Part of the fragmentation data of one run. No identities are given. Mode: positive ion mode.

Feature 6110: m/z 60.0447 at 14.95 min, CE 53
60.081;1000 / 60.045;65 / 60.056;14

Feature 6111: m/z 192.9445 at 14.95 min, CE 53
102.532;1000 / 166.963;975 / 81.325;958 / 55.776;797

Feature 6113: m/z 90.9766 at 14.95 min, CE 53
73.084;1000 / 76.929;834 / 78.997;709 / 51.913;574

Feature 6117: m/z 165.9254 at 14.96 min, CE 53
92.004;1000 / 151.363;825 / 69.368;727 / 154.775;692 / 69.404;686
124.308;684 / 66.917;622 / 96.631;620 / 54.885;566 / 50.786;556

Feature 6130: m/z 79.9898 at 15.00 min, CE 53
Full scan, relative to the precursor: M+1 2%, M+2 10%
66.815;1000 / 53.735;822 / 63.106;775 / 54.384;771

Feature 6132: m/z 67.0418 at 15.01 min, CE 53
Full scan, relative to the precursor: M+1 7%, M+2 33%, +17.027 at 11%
51.169;1000 / 63.743;945 / 53.015;878

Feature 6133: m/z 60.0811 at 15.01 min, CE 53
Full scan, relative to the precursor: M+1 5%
60.081;1000 / 60.045;79 / 60.056;11

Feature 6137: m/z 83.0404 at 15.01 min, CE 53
53.316;1000

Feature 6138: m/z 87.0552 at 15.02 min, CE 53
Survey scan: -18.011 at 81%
87.055;1000 / 82.137;67 / 70.615;63

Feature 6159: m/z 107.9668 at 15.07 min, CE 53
92.002;1000 / 85.043;764 / 67.042;702

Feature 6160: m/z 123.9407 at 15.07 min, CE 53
92.003;1000 / 82.945;432

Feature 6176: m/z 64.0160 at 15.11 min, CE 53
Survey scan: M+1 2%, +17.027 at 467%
64.018;1000 / 58.536;533 / 56.497;415

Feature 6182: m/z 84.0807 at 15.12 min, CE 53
84.081;1000 / 56.050;231

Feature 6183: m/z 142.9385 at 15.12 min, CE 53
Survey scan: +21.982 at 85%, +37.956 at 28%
92.003;1000 / 102.092;688 / 77.801;657 / 73.285;603 / 58.652;601
63.710;578 / 55.136;568 / 55.737;526

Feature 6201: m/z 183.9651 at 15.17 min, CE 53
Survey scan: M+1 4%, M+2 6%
86.097;1000 / 125.000;758 / 98.984;705 / 71.073;646 / 92.005;509
142.939;438

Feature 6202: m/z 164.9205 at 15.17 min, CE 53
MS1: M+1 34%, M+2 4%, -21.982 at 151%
92.002;1000 / 82.945;830 / 73.523;707 / 91.249;705 / 76.639;659
60.405;611 / 56.613;610 / 61.702;602 / 56.674;542

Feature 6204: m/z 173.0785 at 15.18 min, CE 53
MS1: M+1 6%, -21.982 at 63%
173.078;1000 / 112.522;430 / 54.818;421 / 130.081;417 / 92.003;413
112.211;412 / 63.270;382 / 53.752;328

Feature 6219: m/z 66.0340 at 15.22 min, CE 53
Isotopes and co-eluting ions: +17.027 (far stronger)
66.034;1000 / 53.240;32 / 54.574;32 / 57.237;30

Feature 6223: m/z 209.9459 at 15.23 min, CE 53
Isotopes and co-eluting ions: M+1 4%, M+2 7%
92.002;1000 / 162.043;839 / 178.148;723 / 167.911;706

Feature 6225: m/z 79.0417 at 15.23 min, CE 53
52.019;1000 / 63.998;249 / 61.011;58 / 53.003;54 / 71.068;51
66.034;51 / 63.883;45 / 55.203;43

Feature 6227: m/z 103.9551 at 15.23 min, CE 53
62.060;1000 / 58.065;838 / 60.081;718 / 86.060;583 / 86.097;467

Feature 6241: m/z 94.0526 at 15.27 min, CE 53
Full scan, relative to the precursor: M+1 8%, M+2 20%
92.004;1000 / 52.019;748 / 94.052;525 / 91.998;482 / 63.943;451
53.026;431

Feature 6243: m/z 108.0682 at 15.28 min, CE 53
97.655;1000 / 67.030;843 / 67.042;794 / 101.709;728 / 93.158;723

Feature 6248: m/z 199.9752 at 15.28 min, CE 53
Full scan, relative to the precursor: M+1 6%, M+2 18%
127.883;1000 / 174.983;977 / 77.991;834 / 84.016;794 / 50.071;750

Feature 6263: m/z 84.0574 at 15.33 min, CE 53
84.056;1000 / 56.050;236

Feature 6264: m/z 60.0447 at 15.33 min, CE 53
60.081;1000 / 60.045;94

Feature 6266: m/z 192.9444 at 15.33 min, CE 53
92.003;1000 / 189.920;783 / 60.560;765 / 114.900;755 / 58.290;750
82.139;740 / 58.199;691 / 50.548;651 / 59.865;636

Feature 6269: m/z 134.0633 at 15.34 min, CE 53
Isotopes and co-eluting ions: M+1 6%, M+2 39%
134.064;1000 / 88.022;389 / 103.653;266 / 86.717;261

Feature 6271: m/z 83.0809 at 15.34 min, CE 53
74.110;1000 / 59.587;989 / 69.175;934

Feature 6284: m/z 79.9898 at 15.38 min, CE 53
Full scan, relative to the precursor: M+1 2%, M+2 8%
62.175;1000 / 50.318;938 / 65.725;870

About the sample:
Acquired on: Thermo Q Exactive Orbitrap
Sample: run type: blank
Data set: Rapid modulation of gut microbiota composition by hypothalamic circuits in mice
